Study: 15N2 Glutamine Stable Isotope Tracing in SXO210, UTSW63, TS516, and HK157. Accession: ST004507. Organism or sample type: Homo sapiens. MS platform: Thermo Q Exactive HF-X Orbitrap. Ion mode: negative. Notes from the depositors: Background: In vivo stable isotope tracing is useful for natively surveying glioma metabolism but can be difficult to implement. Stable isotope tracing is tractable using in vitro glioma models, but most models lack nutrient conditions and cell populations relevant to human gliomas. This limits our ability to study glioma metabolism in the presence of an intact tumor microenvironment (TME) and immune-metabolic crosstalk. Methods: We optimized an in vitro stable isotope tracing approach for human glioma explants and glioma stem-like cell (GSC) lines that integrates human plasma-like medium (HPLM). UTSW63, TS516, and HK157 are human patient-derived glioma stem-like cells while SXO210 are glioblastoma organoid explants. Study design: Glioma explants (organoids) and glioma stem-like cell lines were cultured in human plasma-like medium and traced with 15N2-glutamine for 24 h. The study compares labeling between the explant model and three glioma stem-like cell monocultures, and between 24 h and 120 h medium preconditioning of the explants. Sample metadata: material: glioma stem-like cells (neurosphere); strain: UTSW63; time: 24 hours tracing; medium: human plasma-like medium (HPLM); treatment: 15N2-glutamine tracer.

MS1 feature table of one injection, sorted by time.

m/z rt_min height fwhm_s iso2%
158.911 3.64 3.0e4 54 -
209.030 3.64 2.9e4 281 -
162.077 3.66 1.1e5 13 -
135.974 3.66 6.0e4 12 -
155.037 3.66 4.6e4 22 -
134.925 3.66 3.3e4 107 -
141.020 3.66 3.2e4 26 -
297.243 3.66 2.7e4 34 -
146.999 3.68 3.4e4 40 -
255.087 3.68 3.3e4 11 -
173.000 3.68 3.0e4 14 -
248.080 3.70 1.6e5 40 -
119.947 3.74 4.1e5 154 -
135.916 3.74 4.9e4 15 -
181.015 3.74 3.9e4 37 -
138.940 3.76 4.8e5 8 -
142.953 3.76 2.1e5 12 -
154.914 3.76 2.0e5 9 -
158.927 3.76 9.0e4 11 -
93.009 3.76 8.2e4 85 -
269.063 3.76 6.8e4 11 -
180.005 3.76 5.6e4 84 -
285.889 3.76 5.3e4 21 -
269.915 3.76 3.6e4 60 -
204.019 3.76 2.7e4 71 -
115.934 3.78 8.3e4 13 -
385.113 3.78 4.2e4 27 -
97.968 3.78 3.8e4 14 -
131.908 3.78 3.7e4 9 -
140.936 3.78 3.2e4 8 -
241.072 3.78 2.8e4 51 -
212.079 3.80 4.4e4 45 -
161.994 3.80 3.7e4 61 -
73.970 3.82 1.3e5 18 -
159.066 3.82 4.9e4 40 -
148.970 3.82 2.7e4 35 -
97.066 3.83 3.3e4 27 -
121.031 3.85 3.0e5 11 -
200.129 3.85 6.0e4 8 -
118.004 3.85 5.9e4 59 -
185.994 3.87 1.2e5 181 -
159.102 3.87 5.7e4 8 -
169.015 3.87 4.2e4 113 -
105.960 3.87 3.9e4 20 -
146.968 3.87 3.5e4 24 -
118.992 3.87 2.7e4 163 -
162.968 3.87 2.6e4 8 -
121.944 3.89 1.3e5 134 -
135.975 3.89 3.3e4 13 -
127.020 3.89 2.7e4 51 -
253.032 3.89 2.7e4 13 -
248.581 3.93 5.4e4 6 -
244.982 3.93 4.9e4 79 -
141.048 3.93 4.4e4 9 -
119.059 3.93 2.7e4 13 -
168.949 3.95 9.0e4 22 -
155.004 3.95 6.2e4 13 -
197.958 3.95 3.7e4 15 -
497.167 3.95 3.2e4 27 -
170.910 3.95 2.7e4 17 -
211.964 3.97 4.2e4 74 -
158.046 3.97 3.5e4 14 -
167.071 4.01 3.0e4 80 -
121.031 4.03 3.7e5 7 -
94.997 4.03 1.1e5 15 -
74.962 4.03 4.0e4 18 -
384.986 4.03 3.2e4 49 -
87.060 4.03 2.7e4 101 -
94.963 4.05 1.1e5 48 -
238.900 4.05 4.8e4 72 -
174.964 4.05 4.6e4 16 -
117.955 4.05 4.2e4 15 -
87.030 4.05 3.1e4 146 -
94.985 4.05 2.8e4 18 -
115.076 4.07 4.4e5 167 -
140.985 4.07 5.1e4 29 -
151.040 4.07 3.7e4 24 -
212.874 4.07 3.7e4 92 -
160.911 4.07 3.1e4 39 -
94.997 4.09 1.1e5 11 -
93.034 4.09 5.6e4 14 -
203.032 4.09 5.0e4 11 -
98.952 4.09 3.6e4 15 -
215.092 4.09 3.5e4 16 -
141.055 4.09 2.9e4 12 -
117.055 4.11 4.7e4 22 -
194.905 4.11 2.9e4 71 -
192.066 4.13 6.2e4 12 -
98.950 4.13 3.0e4 25 -
167.994 4.15 3.3e4 75 -
104.021 4.15 2.9e4 24 -
257.924 4.15 2.7e4 101 -
94.964 4.17 1.0e5 12 -
308.891 4.17 3.8e4 9 -
384.834 4.17 3.5e4 9 -
160.969 4.19 5.5e4 41 -
154.966 4.19 3.2e4 9 -
250.906 4.19 2.9e4 42 -
257.239 4.19 2.8e4 22 -
138.987 4.21 2.6e5 204 -
224.807 4.21 4.2e4 35 -
122.967 4.23 5.4e4 80 -
105.017 4.25 5.6e4 46 -
220.936 4.25 3.8e4 35 -
316.879 4.25 3.1e4 42 -
121.031 4.27 3.7e5 53 -
172.929 4.27 1.2e5 62 -
101.063 4.27 5.8e4 9 -
158.082 4.27 3.0e4 21 -
168.948 4.29 1.1e5 13 -
196.900 4.29 7.1e4 87 -
140.986 4.29 6.2e4 24 -
101.042 4.29 5.2e4 25 -
384.830 4.31 4.6e4 79 -
190.054 4.33 7.7e4 9 -
720.896 4.33 4.8e4 14 -
843.944 4.33 4.3e4 15 -
262.872 4.33 3.7e4 41 -
96.977 4.35 1.4e5 36 -
155.004 4.35 7.2e4 16 -
384.986 4.35 3.8e4 53 -
133.050 4.36 5.8e4 11 -
73.018 4.40 5.9e4 11 -
110.007 4.40 2.8e4 66 -
385.109 4.42 4.9e4 51 -
146.046 4.42 3.0e4 11 -
127.076 4.42 2.8e4 46 -
180.926 4.44 4.4e4 58 -
80.965 4.44 2.8e4 13 -
133.991 4.46 2.1e5 9 -
336.898 4.46 3.0e4 60 -
94.998 4.48 1.0e5 28 -
169.030 4.48 9.9e4 12 -
87.046 4.48 5.3e4 16 -
254.874 4.48 4.8e4 58 -
822.938 4.48 4.1e4 21 -
158.082 4.48 3.5e4 19 -
155.038 4.48 2.9e4 15 -
88.988 4.48 2.7e4 54 -
156.955 4.50 8.9e4 22 -
168.985 4.50 8.1e4 31 -
384.959 4.50 5.3e4 9 -
385.114 4.50 4.4e4 29 -
134.047 4.52 3.9e5 12 -
326.110 4.54 5.0e4 11 -
822.437 4.54 4.6e4 14 -
278.845 4.54 4.0e4 24 -
266.089 4.54 2.8e4 11 -
168.948 4.56 1.0e5 33 -
289.891 4.56 3.9e4 85 -
224.013 4.56 3.3e4 97 -
223.919 4.58 6.0e4 75 -
289.948 4.58 2.7e4 16 -
140.986 4.60 6.9e4 8 -
203.986 4.60 4.5e4 8 -
264.031 4.60 2.7e4 9 -
146.028 4.62 3.8e5 8 -
240.904 4.62 5.4e4 80 -
125.024 4.62 4.0e4 15 -
230.913 4.62 3.8e4 48 -
141.923 4.62 2.7e4 39 -
231.005 4.64 1.2e5 8 -
208.095 4.64 1.2e5 9 -
94.998 4.64 5.9e4 7 -
168.010 4.64 5.8e4 7 -
141.049 4.64 5.1e4 6 -
228.031 4.64 5.1e4 7 -
224.069 4.64 4.2e4 8 -
125.097 4.64 3.7e4 6 -
271.091 4.64 2.7e4 5 -
73.041 4.66 6.4e4 6 -
101.080 4.66 4.7e4 6 -
183.984 4.66 3.5e4 8 -
100.985 4.68 7.9e4 104 -
85.029 4.72 3.6e5 8 -
179.014 4.72 3.5e4 69 -
169.029 4.74 9.9e4 6 -
94.998 4.74 8.5e4 34 -
251.032 4.74 7.7e4 160 -
224.806 4.74 5.1e4 24 -
79.957 4.74 4.2e4 9 -
169.098 4.76 1.7e5 107 -
148.061 4.76 1.4e5 19 -
214.939 4.76 1.1e5 98 -
305.864 4.76 3.8e4 100 -
168.949 4.78 7.8e4 5 -
73.018 4.78 5.7e4 6 -
101.042 4.78 5.3e4 8 -
119.011 4.78 3.7e4 9 -
113.035 4.78 2.7e4 42 -
137.035 4.80 2.5e5 8 -
145.050 4.80 1.0e5 8 -
149.994 4.80 4.0e4 12 -
224.930 4.80 3.8e4 202 -
408.068 4.80 2.9e4 5 -
305.078 4.82 2.1e5 9 -
278.059 4.82 1.1e5 9 -
169.031 4.82 8.7e4 12 -
302.104 4.82 8.4e4 11 -
260.093 4.82 8.3e4 9 -
